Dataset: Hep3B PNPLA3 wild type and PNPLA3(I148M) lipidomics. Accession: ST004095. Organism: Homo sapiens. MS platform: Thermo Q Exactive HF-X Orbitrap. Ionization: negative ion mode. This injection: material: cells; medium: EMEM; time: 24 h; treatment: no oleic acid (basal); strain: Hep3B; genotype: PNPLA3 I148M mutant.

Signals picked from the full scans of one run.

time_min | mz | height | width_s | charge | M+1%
12.04 | 702.584 | 9.2e4 | 14 | - | -
12.04 | 1496.068 | 8.5e4 | 9 | - | -
12.04 | 702.545 | 8.5e4 | 9 | - | -
12.04 | 1470.051 | 6.1e4 | 4 | - | -
12.05 | 672.498 | 1.5e5 | 10 | - | -
12.05 | 897.502 | 7.8e4 | 6 | - | -
12.05 | 426.403 | 6.8e4 | 6 | - | -
12.07 | 736.550 | 1.6e5 | 16 | 1 | 44
12.07 | 806.556 | 8.0e4 | 19 | - | -
12.07 | 831.647 | 7.9e4 | 17 | - | -
12.07 | 1539.119 | 7.8e4 | 10 | - | -
12.07 | 766.927 | 7.6e4 | 8 | - | -
12.07 | 766.137 | 5.2e4 | 8 | - | -
12.08 | 1479.876 | 6.2e4 | 3 | - | -
12.09 | 867.596 | 3.5e5 | 16 | 1 | 37
12.09 | 864.499 | 6.5e4 | 13 | - | -
12.09 | 858.598 | 5.3e4 | 8 | - | -
12.11 | 796.512 | 3.0e5 | 10 | - | -
12.11 | 848.544 | 1.6e5 | 14 | - | -
12.11 | 698.514 | 1.2e5 | 12 | - | -
12.11 | 509.494 | 6.6e4 | 30 | - | -
12.12 | 836.583 | 2.0e5 | 19 | - | -
12.12 | 770.552 | 1.1e5 | 7 | - | -
12.12 | 1304.050 | 8.4e4 | 6 | - | -
12.14 | 826.637 | 1.8e5 | 8 | - | -
12.14 | 582.241 | 1.0e5 | 6 | - | -
12.14 | 626.537 | 5.5e4 | 6 | - | -
12.14 | 215.129 | 4.4e4 | 7 | - | -
12.15 | 1275.793 | 1.6e5 | 5 | 1 | 80
12.15 | 483.442 | 1.3e5 | 8 | - | -
12.15 | 715.612 | 9.4e4 | 22 | - | -
12.15 | 753.568 | 8.5e4 | 7 | - | -
12.15 | 882.483 | 8.4e4 | 6 | - | -
12.15 | 1121.025 | 7.5e4 | 3 | - | -
12.15 | 859.590 | 6.9e4 | 19 | - | -
12.15 | 578.435 | 6.8e4 | 6 | - | -
12.15 | 454.435 | 6.4e4 | 18 | - | -
12.15 | 786.566 | 5.9e4 | 23 | - | -
12.15 | 221.154 | 5.7e4 | 29 | - | -
12.15 | 474.286 | 5.7e4 | 12 | - | -
12.15 | 229.144 | 3.9e4 | 10 | - | -
12.17 | 696.488 | 2.2e5 | 8 | 1 | 58
12.17 | 846.527 | 1.7e5 | 7 | 1 | 48
12.17 | 344.979 | 8.8e4 | 12 | - | -
12.17 | 742.632 | 8.6e4 | 15 | - | -
12.17 | 860.591 | 7.1e4 | 18 | - | -
12.17 | 586.629 | 6.9e4 | 6 | - | -
12.17 | 621.521 | 6.6e4 | 5 | - | -
12.17 | 608.506 | 6.4e4 | 4 | - | -
12.17 | 650.199 | 5.0e4 | 4 | - | -
12.18 | 788.588 | 1.3e5 | 9 | - | -
12.18 | 934.649 | 8.8e4 | 5 | - | -
12.18 | 280.983 | 6.6e4 | 23 | - | -
12.18 | 536.482 | 6.5e4 | 4 | - | -
12.18 | 1290.036 | 6.3e4 | 4 | 1 | 122
12.18 | 650.801 | 5.9e4 | 5 | - | -
12.18 | 523.510 | 5.0e4 | 15 | - | -
12.18 | 239.092 | 4.9e4 | 18 | - | -
12.20 | 737.678 | 1.4e5 | 8 | - | -
12.20 | 735.520 | 1.3e5 | 6 | - | -
12.20 | 939.598 | 1.1e5 | 9 | - | -
12.20 | 888.497 | 8.6e4 | 9 | - | -
12.20 | 743.595 | 8.4e4 | 55 | - | -
12.20 | 482.336 | 6.9e4 | 17 | - | -
12.20 | 226.966 | 6.5e4 | 22 | - | -
12.20 | 462.323 | 5.4e4 | 10 | - | -
12.21 | 212.979 | 3.0e5 | 61 | - | -
12.21 | 570.510 | 1.5e5 | 7 | 1 | 38
12.21 | 1122.716 | 1.2e5 | 7 | 1 | 88
12.21 | 499.436 | 5.2e4 | 15 | - | -
12.21 | 727.600 | 4.8e4 | 14 | - | -
12.21 | 886.560 | 4.5e4 | 12 | - | -
12.22 | 761.527 | 3.0e5 | 13 | 1 | 34
12.22 | 645.150 | 5.0e4 | 12 | - | -
12.22 | 202.928 | 4.0e4 | 12 | - | -
12.24 | 794.632 | 3.4e5 | 30 | 1 | 28
12.24 | 762.601 | 1.7e5 | 28 | 1 | 64
12.24 | 735.582 | 1.7e5 | 25 | 1 | 47
12.24 | 638.498 | 8.9e4 | 5 | - | -
12.24 | 407.169 | 8.6e4 | 14 | - | -
12.24 | 511.474 | 4.6e4 | 18 | - | -
12.25 | 880.533 | 1.9e5 | 10 | - | -
12.25 | 902.515 | 1.9e5 | 14 | 1 | 50
12.25 | 930.624 | 9.9e4 | 13 | 1 | 82
12.25 | 297.153 | 6.6e4 | 33 | - | -
12.25 | 207.088 | 5.9e4 | 21 | - | -
12.25 | 596.527 | 5.2e4 | 6 | - | -
12.25 | 220.877 | 4.9e4 | 23 | - | -
12.25 | 725.516 | 4.7e4 | 12 | - | -
12.25 | 805.835 | 4.5e4 | 6 | - | -
12.25 | 227.092 | 4.3e4 | 18 | - | -
12.27 | 777.635 | 2.3e5 | 27 | - | -
12.27 | 896.498 | 1.4e5 | 25 | 1 | 57
12.27 | 719.586 | 8.6e4 | 26 | - | -
12.27 | 228.905 | 5.4e4 | 6 | - | -
12.27 | 822.588 | 4.6e4 | 8 | - | -
12.27 | 486.997 | 4.3e4 | 12 | - | -
12.27 | 295.228 | 4.2e4 | 11 | - | -
12.27 | 629.443 | 3.9e4 | 12 | - | -
12.28 | 970.501 | 8.6e4 | 15 | - | -
12.28 | 964.485 | 6.6e4 | 6 | 1 | 75
12.28 | 212.910 | 5.2e4 | 15 | - | -
12.28 | 850.501 | 4.3e4 | 10 | - | -
12.28 | 812.122 | 4.2e4 | 6 | - | -
12.30 | 825.634 | 2.6e5 | 11 | 1 | 50
12.30 | 241.996 | 1.0e5 | 22 | - | -
12.30 | 881.534 | 7.9e4 | 12 | - | -
12.30 | 1032.473 | 5.4e4 | 10 | - | -
12.30 | 619.435 | 4.1e4 | 4 | - | -
12.30 | 215.092 | 3.9e4 | 12 | - | -
12.31 | 226.978 | 1.7e5 | 14 | - | -
12.31 | 299.919 | 1.1e5 | 15 | - | -
12.33 | 329.033 | 9.1e4 | 12 | - | -
12.33 | 304.914 | 5.7e4 | 20 | - | -
12.33 | 329.233 | 4.2e4 | 7 | - | -
12.34 | 206.972 | 9.3e4 | 55 | - | -
12.34 | 271.016 | 6.6e4 | 12 | - | -
12.34 | 990.566 | 5.0e4 | 12 | - | -
12.34 | 732.483 | 4.2e4 | 4 | - | -
12.34 | 827.641 | 4.0e4 | 9 | - | -
12.36 | 242.943 | 1.8e5 | 24 | - | -
12.36 | 300.096 | 7.7e4 | 15 | - | -
12.36 | 203.060 | 7.0e4 | 23 | - | -
12.36 | 965.554 | 5.5e4 | 7 | - | -
12.36 | 236.930 | 4.9e4 | 15 | - | -
12.36 | 1233.783 | 4.2e4 | 7 | - | -
12.37 | 800.546 | 2.5e5 | 20 | - | -
12.37 | 799.549 | 1.6e5 | 6 | - | -
12.37 | 687.497 | 1.4e5 | 11 | - | -
12.37 | 769.571 | 1.3e5 | 12 | - | -
12.37 | 910.580 | 7.7e4 | 8 | - | -
12.37 | 485.000 | 7.5e4 | 19 | - | -
12.37 | 1249.779 | 6.7e4 | 5 | 1 | 65
12.37 | 264.934 | 4.1e4 | 11 | - | -
12.37 | 716.615 | 3.9e4 | 11 | - | -
12.40 | 812.581 | 3.0e5 | 8 | - | -
12.40 | 724.530 | 8.2e4 | 6 | - | -
12.40 | 690.508 | 6.5e4 | 10 | - | -
12.40 | 232.931 | 4.5e4 | 15 | - | -
12.40 | 212.999 | 3.9e4 | 10 | - | -
12.42 | 911.575 | 1.1e5 | 8 | - | -
12.42 | 737.679 | 7.9e4 | 5 | 1 | 38
12.43 | 762.567 | 2.8e5 | 11 | 1 | 52
12.43 | 946.581 | 2.5e5 | 4 | - | -
12.43 | 1207.769 | 9.7e4 | 5 | 1 | 72
12.43 | 860.544 | 8.8e4 | 9 | - | -
12.45 | 914.536 | 2.2e5 | 6 | - | -
12.46 | 948.592 | 1.7e5 | 4 | - | -
12.48 | 1614.168 | 3.3e5 | 4 | 1 | 84
12.48 | 1509.156 | 3.2e5 | 7 | 1 | 79
12.48 | 1638.167 | 2.5e5 | 5 | 1 | 97
12.48 | 1535.173 | 2.5e5 | 8 | 1 | 105
12.48 | 1501.105 | 2.3e5 | 5 | - | -
12.48 | 717.529 | 2.3e5 | 4 | - | -
12.48 | 1613.152 | 1.7e5 | 4 | - | -
12.48 | 892.541 | 1.7e5 | 4 | - | -
12.48 | 1588.156 | 1.4e5 | 4 | - | -
12.49 | 908.520 | 3.1e5 | 8 | - | -
12.49 | 1606.123 | 2.9e5 | 8 | - | -
12.51 | 214.483 | 3.5e5 | 9 | - | -
12.51 | 795.554 | 3.4e5 | 20 | - | -
12.51 | 778.144 | 2.8e5 | 8 | - | -
12.51 | 1641.186 | 2.6e5 | 7 | - | -
12.51 | 302.832 | 1.7e5 | 5 | - | -
12.52 | 784.930 | 3.2e5 | 6 | - | -
12.53 | 1607.125 | 3.3e5 | 5 | - | -
12.53 | 769.545 | 2.3e5 | 8 | - | -
12.55 | 1527.119 | 2.6e5 | 11 | - | -
12.56 | 798.956 | 3.4e5 | 17 | - | -
12.56 | 796.548 | 2.6e5 | 20 | - | -
12.56 | 201.400 | 2.6e5 | 17 | - | -
12.58 | 812.286 | 3.5e5 | 16 | - | -
12.58 | 1647.142 | 3.4e5 | 5 | 1 | 80
12.58 | 201.395 | 2.8e5 | 18 | - | -
12.58 | 1524.098 | 2.5e5 | 7 | - | -
12.58 | 302.828 | 2.3e5 | 12 | - | -
12.59 | 807.541 | 2.6e5 | 6 | - | -
12.59 | 1554.131 | 2.4e5 | 14 | - | -
12.61 | 918.555 | 3.6e5 | 18 | - | -
12.61 | 1526.114 | 3.0e5 | 9 | - | -
12.61 | 1594.180 | 2.4e5 | 15 | - | -
12.63 | 207.653 | 1.6e5 | 12 | - | -
12.65 | 940.550 | 3.0e5 | 15 | - | -
12.65 | 837.551 | 2.5e5 | 5 | - | -
12.65 | 886.610 | 2.3e5 | 4 | - | -
12.65 | 919.561 | 2.0e5 | 9 | - | -
12.66 | 939.597 | 3.5e5 | 3 | - | -
12.66 | 774.533 | 1.6e5 | 6 | - | -
12.68 | 831.504 | 2.4e5 | 9 | - | -
12.68 | 311.169 | 1.4e5 | 13 | - | -
12.69 | 830.163 | 2.5e5 | 11 | 3 | 206
12.69 | 831.038 | 2.4e5 | 16 | - | -
12.71 | 804.717 | 3.6e5 | 10 | - | -
12.71 | 823.657 | 2.4e5 | 14 | - | -
12.71 | 837.614 | 2.0e5 | 16 | - | -
12.71 | 207.648 | 2.0e5 | 19 | - | -
12.71 | 826.558 | 1.6e5 | 7 | - | -
12.71 | 814.599 | 1.3e5 | 6 | - | -
12.72 | 1658.155 | 2.7e5 | 11 | 1 | 75
12.72 | 649.514 | 2.5e5 | 10 | - | -
12.72 | 868.609 | 1.7e5 | 11 | - | -
12.72 | 302.833 | 1.5e5 | 13 | - | -
12.78 | 888.577 | 3.4e5 | 11 | - | -
12.78 | 710.968 | 2.4e5 | 10 | - | -
12.78 | 722.147 | 2.2e5 | 11 | - | -
12.78 | 960.551 | 2.2e5 | 16 | - | -
12.81 | 772.579 | 2.1e5 | 9 | - | -
12.82 | 716.869 | 2.6e5 | 6 | - | -
12.82 | 716.165 | 2.3e5 | 5 | - | -
12.82 | 1571.107 | 1.8e5 | 14 | - | -
12.82 | 281.249 | 1.4e5 | 6 | - | -
12.84 | 846.481 | 2.6e5 | 10 | - | -
12.84 | 883.617 | 1.4e5 | 8 | - | -
12.84 | 907.625 | 1.4e5 | 8 | - | -
12.85 | 742.927 | 2.4e5 | 10 | - | -
12.87 | 1570.103 | 2.2e5 | 10 | - | -
12.87 | 860.592 | 1.7e5 | 6 | - | -
12.87 | 1640.186 | 1.4e5 | 5 | - | -
12.88 | 781.559 | 3.8e5 | 15 | - | -
12.88 | 736.678 | 3.6e5 | 9 | - | -
12.88 | 748.471 | 3.6e5 | 9 | - | -
12.90 | 816.573 | 2.7e5 | 36 | - | -
12.90 | 1614.165 | 1.6e5 | 12 | 1 | 91
12.90 | 1463.079 | 1.3e5 | 9 | - | -
12.90 | 481.462 | 1.3e5 | 9 | - | -
12.91 | 922.579 | 3.3e5 | 10 | - | -
12.91 | 856.529 | 3.1e5 | 9 | - | -
12.91 | 878.513 | 2.6e5 | 6 | - | -
12.91 | 762.530 | 2.1e5 | 3 | - | -
12.92 | 782.563 | 1.8e5 | 6 | - | -
12.92 | 249.978 | 1.6e5 | 10 | - | -
12.94 | 866.582 | 1.6e5 | 6 | - | -
12.94 | 727.647 | 1.4e5 | 4 | - | -
12.94 | 1532.068 | 1.3e5 | 5 | - | -
12.95 | 1175.289 | 2.1e5 | 7 | - | -
12.97 | 923.582 | 2.7e5 | 7 | - | -
12.97 | 1555.143 | 2.1e5 | 12 | - | -
13.00 | 772.802 | 2.5e5 | 7 | - | -
13.00 | 473.282 | 1.9e5 | 34 | - | -
13.00 | 1533.076 | 1.5e5 | 5 | - | -
13.01 | 582.530 | 3.6e5 | 17 | - | -
13.01 | 760.353 | 2.3e5 | 8 | - | -
13.01 | 425.400 | 1.5e5 | 34 | - | -
13.02 | 709.646 | 3.8e5 | 13 | - | -
13.02 | 773.774 | 3.7e5 | 8 | - | -
13.02 | 761.386 | 3.7e5 | 6 | - | -
13.02 | 850.501 | 3.6e5 | 7 | 1 | 69
13.02 | 1514.111 | 2.6e5 | 9 | - | -
13.02 | 1044.857 | 1.9e5 | 10 | - | -
13.04 | 803.565 | 2.1e5 | 88 | - | -
13.04 | 303.233 | 2.0e5 | 10 | - | -
13.04 | 1500.101 | 2.0e5 | 9 | - | -
13.04 | 302.827 | 1.8e5 | 17 | - | -
13.05 | 214.487 | 2.3e5 | 7 | - | -
13.05 | 664.514 | 2.3e5 | 7 | - | -
13.05 | 1075.885 | 1.7e5 | 17 | - | -
13.07 | 902.515 | 3.5e5 | 13 | 1 | 59
13.07 | 766.717 | 2.2e5 | 9 | - | -
13.07 | 325.184 | 1.6e5 | 10 | - | -
13.07 | 302.833 | 1.2e5 | 10 | - | -
13.07 | 483.442 | 1.1e5 | 10 | - | -
13.08 | 710.650 | 2.1e5 | 13 | - | -
13.08 | 481.332 | 1.8e5 | 19 | - | -
13.10 | 439.416 | 2.1e5 | 70 | - | -
13.10 | 784.511 | 2.0e5 | 7 | - | -
13.10 | 922.580 | 1.7e5 | 10 | - | -
13.10 | 1583.102 | 1.7e5 | 6 | - | -
13.10 | 731.621 | 1.6e5 | 5 | - | -
13.10 | 778.618 | 1.3e5 | 10 | - | -
13.10 | 716.561 | 1.3e5 | 6 | - | -
13.10 | 1076.886 | 1.1e5 | 6 | - | -
13.11 | 652.513 | 2.1e5 | 5 | - | -
13.13 | 649.514 | 2.1e5 | 23 | 1 | 43
13.13 | 775.596 | 1.2e5 | 14 | - | -
13.13 | 578.515 | 8.9e4 | 4 | - | -
13.13 | 970.504 | 8.0e4 | 5 | - | -
13.13 | 1548.120 | 7.5e4 | 5 | - | -
13.14 | 1328.813 | 1.2e5 | 7 | - | -
13.14 | 1580.160 | 7.1e4 | 6 | - | -
13.14 | 440.419 | 6.6e4 | 52 | - | -
13.14 | 201.144 | 4.9e4 | 13 | - | -
13.16 | 874.570 | 1.1e5 | 7 | - | -
13.16 | 727.600 | 5.5e4 | 13 | - | -
13.16 | 474.286 | 4.8e4 | 10 | - | -
13.17 | 777.611 | 3.5e5 | 11 | - | -
13.17 | 1564.150 | 1.1e5 | 10 | - | -
13.17 | 705.527 | 9.2e4 | 8 | - | -
13.17 | 831.029 | 5.6e4 | 8 | - | -
13.18 | 1590.168 | 1.2e5 | 14 | 1 | 75
13.18 | 866.583 | 8.3e4 | 15 | - | -
13.18 | 923.584 | 8.3e4 | 14 | - | -
13.18 | 280.983 | 7.6e4 | 10 | - | -
13.18 | 821.566 | 7.3e4 | 18 | - | -
13.18 | 239.092 | 4.9e4 | 26 | - | -
13.18 | 830.176 | 4.2e4 | 6 | - | -
13.20 | 940.551 | 1.4e5 | 28 | - | -
13.20 | 1616.182 | 1.0e5 | 11 | 1 | 71
13.20 | 232.931 | 6.8e4 | 19 | - | -
13.20 | 847.585 | 5.0e4 | 5 | - | -
13.21 | 704.523 | 1.9e5 | 11 | - | -
13.21 | 857.534 | 9.0e4 | 16 | - | -
13.21 | 1504.123 | 8.3e4 | 11 | - | -
13.21 | 831.504 | 6.7e4 | 10 | - | -
13.21 | 992.580 | 5.9e4 | 5 | - | -
13.21 | 830.138 | 5.4e4 | 4 | - | -
13.21 | 271.228 | 5.1e4 | 10 | - | -
13.21 | 839.606 | 5.1e4 | 17 | - | -
13.21 | 947.506 | 4.2e4 | 19 | - | -
13.23 | 960.550 | 1.4e5 | 17 | - | -
13.23 | 830.685 | 1.3e5 | 8 | - | -
13.23 | 934.535 | 1.1e5 | 13 | - | -
13.23 | 834.603 | 9.7e4 | 16 | - | -
13.23 | 1511.088 | 6.7e4 | 7 | - | -
13.23 | 914.552 | 5.0e4 | 18 | - | -
13.23 | 207.648 | 5.0e4 | 17 | - | -
13.24 | 878.514 | 3.5e5 | 11 | - | -
13.24 | 761.517 | 6.2e4 | 24 | - | -
13.24 | 874.502 | 5.0e4 | 7 | - | -
13.24 | 748.511 | 4.8e4 | 10 | - | -
13.24 | 1532.077 | 4.7e4 | 5 | - | -
13.24 | 823.657 | 4.6e4 | 17 | - | -
13.26 | 826.501 | 9.8e4 | 10 | 1 | 64
13.26 | 838.598 | 8.2e4 | 14 | - | -
13.26 | 207.088 | 7.0e4 | 74 | - | -
13.26 | 216.879 | 5.3e4 | 12 | - | -
13.26 | 1045.860 | 5.2e4 | 11 | - | -
13.27 | 1379.843 | 2.6e5 | 8 | 1 | 77
13.27 | 801.572 | 2.5e5 | 11 | - | -
13.27 | 1486.084 | 2.0e5 | 5 | 1 | 80
13.27 | 1529.134 | 1.9e5 | 10 | 1 | 63
13.27 | 732.548 | 1.8e5 | 17 | 1 | 23
13.27 | 1502.115 | 1.7e5 | 9 | 1 | 77
13.27 | 900.585 | 1.4e5 | 23 | - | -
13.27 | 830.500 | 1.3e5 | 17 | - | -
13.27 | 750.543 | 1.3e5 | 6 | 1 | 51
13.27 | 297.162 | 5.5e4 | 18 | - | -
13.29 | 872.498 | 3.1e5 | 9 | 1 | 59
13.29 | 879.517 | 1.6e5 | 11 | - | -
13.29 | 940.486 | 1.4e5 | 9 | 1 | 47
13.29 | 946.501 | 1.1e5 | 10 | - | -
13.29 | 748.471 | 9.2e4 | 8 | - | -
13.29 | 736.679 | 9.1e4 | 10 | - | -
13.29 | 843.544 | 8.3e4 | 14 | - | -
13.29 | 961.553 | 7.3e4 | 17 | - | -
13.29 | 825.635 | 6.8e4 | 10 | - | -
13.29 | 837.614 | 5.6e4 | 13 | - | -
13.29 | 482.336 | 5.4e4 | 10 | - | -
13.29 | 313.238 | 5.1e4 | 23 | - | -
13.30 | 1192.757 | 3.2e5 | 7 | 1 | 67
13.30 | 815.605 | 2.5e5 | 11 | - | -
13.30 | 853.644 | 2.2e5 | 17 | 1 | 52
13.30 | 737.671 | 5.0e4 | 10 | - | -
13.30 | 869.561 | 5.0e4 | 7 | - | -
13.30 | 1008.473 | 4.6e4 | 8 | - | -
13.30 | 215.092 | 4.6e4 | 9 | - | -
13.31 | 915.598 | 3.7e5 | 7 | 1 | 63
13.31 | 1034.553 | 5.9e4 | 24 | - | -
13.31 | 944.573 | 5.5e4 | 6 | - | -
13.31 | 204.940 | 4.1e4 | 24 | - | -
13.33 | 966.566 | 1.8e5 | 24 | 1 | 51
13.33 | 901.584 | 7.3e4 | 9 | - | -
13.33 | 715.613 | 7.3e4 | 47 | - | -
13.33 | 239.129 | 4.1e4 | 43 | - | -
13.33 | 248.952 | 3.9e4 | 10 | - | -
13.34 | 840.575 | 2.1e5 | 13 | - | -
13.34 | 800.559 | 7.1e4 | 5 | - | -
13.34 | 411.384 | 6.6e4 | 52 | - | -
13.34 | 1028.537 | 5.3e4 | 16 | - | -
13.34 | 831.033 | 5.1e4 | 12 | - | -
13.34 | 1008.538 | 4.8e4 | 17 | - | -
13.36 | 842.591 | 1.4e5 | 21 | 1 | 80
13.36 | 811.581 | 1.1e5 | 14 | - | -
13.36 | 1093.543 | 5.1e4 | 4 | - | -
13.36 | 941.608 | 4.4e4 | 8 | - | -
13.37 | 862.598 | 1.8e5 | 15 | 1 | 55
13.37 | 1025.557 | 1.1e5 | 5 | 1 | 46
13.37 | 1019.540 | 6.8e4 | 5 | 1 | 54
13.37 | 903.598 | 5.7e4 | 13 | - | -
13.37 | 1675.168 | 5.6e4 | 4 | 1 | 116
13.37 | 690.531 | 4.9e4 | 6 | - | -
13.39 | 762.600 | 2.0e5 | 18 | 1 | 48
13.39 | 778.639 | 8.9e4 | 10 | - | -
13.39 | 841.579 | 8.6e4 | 13 | - | -
13.39 | 214.486 | 7.7e4 | 13 | - | -
13.39 | 736.585 | 7.7e4 | 19 | - | -
13.39 | 622.541 | 7.1e4 | 7 | - | -
13.39 | 859.583 | 7.1e4 | 18 | - | -
13.39 | 474.286 | 3.9e4 | 14 | - | -
13.40 | 822.528 | 8.8e4 | 9 | - | -
13.40 | 1345.798 | 7.9e4 | 5 | 1 | 48
13.40 | 271.016 | 6.4e4 | 13 | - | -
13.40 | 462.323 | 4.8e4 | 19 | - | -
13.42 | 842.533 | 1.3e5 | 6 | - | -
13.42 | 878.590 | 1.1e5 | 27 | 1 | 47
13.42 | 791.618 | 7.7e4 | 14 | - | -
13.42 | 873.670 | 6.2e4 | 13 | 1 | 69
13.42 | 751.534 | 5.8e4 | 23 | - | -
13.42 | 484.445 | 4.1e4 | 15 | - | -
13.42 | 426.403 | 4.1e4 | 17 | - | -
13.43 | 877.582 | 1.2e5 | 11 | - | -
